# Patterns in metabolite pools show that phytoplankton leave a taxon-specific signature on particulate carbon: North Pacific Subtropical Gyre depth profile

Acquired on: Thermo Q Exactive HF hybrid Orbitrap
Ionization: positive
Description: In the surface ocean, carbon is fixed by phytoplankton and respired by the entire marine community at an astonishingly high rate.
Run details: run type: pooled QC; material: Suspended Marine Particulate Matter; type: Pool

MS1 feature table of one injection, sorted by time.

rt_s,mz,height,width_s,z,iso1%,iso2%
657,190.050,1.6e5,3,1,8,-
657,216.096,3.8e4,21,-,-,-
657,121.029,3.4e4,4,-,-,-
657,343.097,2.4e4,3,-,-,-
657,239.149,2.2e4,5,-,-,-
658,438.379,1.5e5,4,1,26,-
658,443.335,8.7e4,4,1,26,-
658,421.353,3.8e4,4,1,26,-
658,171.960,2.3e4,322,-,-,-
658,156.991,7.5e4,42,-,-,-
659,297.243,3.4e4,6,-,-,-
659,141.984,2.6e4,17,-,-,-
659,394.353,1.9e5,4,1,22,-
659,399.308,1.1e5,4,1,23,-
659,377.326,8.9e4,4,1,26,-
659,788.537,3.7e4,5,1,46,-
659,422.384,3.3e4,3,1,28,-
659,339.308,8.0e4,4,1,23,-
659,157.105,3.6e4,331,-,-,-
659,378.358,2.3e4,4,-,-,-
660,355.282,1.3e5,4,1,19,-
660,91.030,7.8e4,14,-,-,-
660,151.097,4.5e4,5,-,-,-
660,350.327,8.1e4,4,1,23,-
660,333.300,2.8e4,5,-,-,-
660,554.257,2.2e4,6,1,31,-
660,174.128,2.2e4,469,-,-,-
661,519.220,4.6e4,6,1,32,22
661,123.046,2.8e4,5,-,-,-
661,214.986,2.1e4,275,-,-,-
663,141.984,2.3e4,64,-,-,-
665,131.035,2.8e4,6,-,-,-
667,111.021,2.0e5,21,-,-,-
667,99.014,1.9e4,8,-,-,-
667,91.030,7.5e4,2,-,-,-
667,140.011,3.3e4,392,-,-,-
668,165.068,3.0e4,341,-,-,-
668,688.624,3.2e4,4,1,46,-
668,123.046,2.6e4,8,-,-,-
669,91.030,8.0e4,3,-,-,-
670,253.216,2.3e4,6,-,-,-
671,143.061,4.1e4,253,-,-,-
671,131.035,2.3e4,5,-,-,-
672,216.096,3.3e4,19,-,-,-
674,354.932,2.4e4,532,-,-,-
674,91.030,7.5e4,6,-,-,-
674,299.258,6.1e4,7,-,-,-
674,846.579,3.3e4,5,1,52,-
674,131.035,2.2e4,3,-,-,-
675,123.046,2.7e4,4,-,-,-
676,312.677,3.3e4,259,-,-,-
676,540.448,2.4e4,5,1,37,-
676,301.216,2.9e4,3,-,-,-
677,496.421,7.3e4,4,1,26,-
678,91.030,6.4e4,2,-,-,-
678,306.291,2.1e4,4,-,-,-
679,452.395,1.6e5,4,1,27,5
679,457.350,1.0e5,4,1,27,-
679,435.369,3.9e4,4,1,28,-
681,436.400,3.1e4,3,1,19,-
681,408.369,1.6e5,4,1,24,-
681,391.342,8.0e4,4,1,24,-
681,413.324,9.0e4,4,1,23,-
681,216.096,3.2e4,13,-,-,-
681,131.035,2.2e4,4,-,-,-
682,369.298,5.6e4,5,1,21,-
682,353.324,4.3e4,4,1,24,-
682,111.021,1.7e5,4,-,-,-
682,364.342,3.5e4,4,1,26,-
682,123.046,1.9e4,3,-,-,-
683,100.113,1.5e5,657,-,-,-
683,127.039,6.4e4,2,-,-,-
683,183.989,2.5e4,23,-,-,-
684,131.035,2.4e4,4,-,-,-
684,270.316,2.4e4,5,-,-,-
684,111.021,1.8e5,3,-,-,-
684,403.233,3.8e4,3,-,-,-
684,402.358,2.9e4,3,1,27,-
685,123.046,2.2e4,3,-,-,-
685,642.480,2.3e4,10,1,38,-
687,111.021,1.8e5,5,-,-,-
687,131.035,2.7e4,7,-,-,-
688,598.453,3.2e4,10,1,36,-
688,123.046,2.3e4,3,-,-,-
688,223.989,1.5e5,698,-,-,-
688,131.534,1.0e5,475,-,-,-
689,554.427,3.8e4,10,-,-,-
690,183.989,2.1e4,10,-,-,-
691,282.279,2.4e4,3,-,-,-
691,127.039,2.4e5,1,-,-,-
691,111.044,2.8e4,3,-,-,-
691,123.046,2.6e4,4,-,-,-
692,91.030,8.1e4,16,-,-,-
692,201.131,2.2e4,220,-,-,-
693,510.401,3.9e4,9,1,27,-
694,131.035,2.2e4,3,-,-,-
696,111.021,1.8e5,8,-,-,-
696,131.035,2.8e4,2,-,-,-
696,466.374,3.7e4,10,1,25,-
697,336.326,3.0e4,4,1,20,-
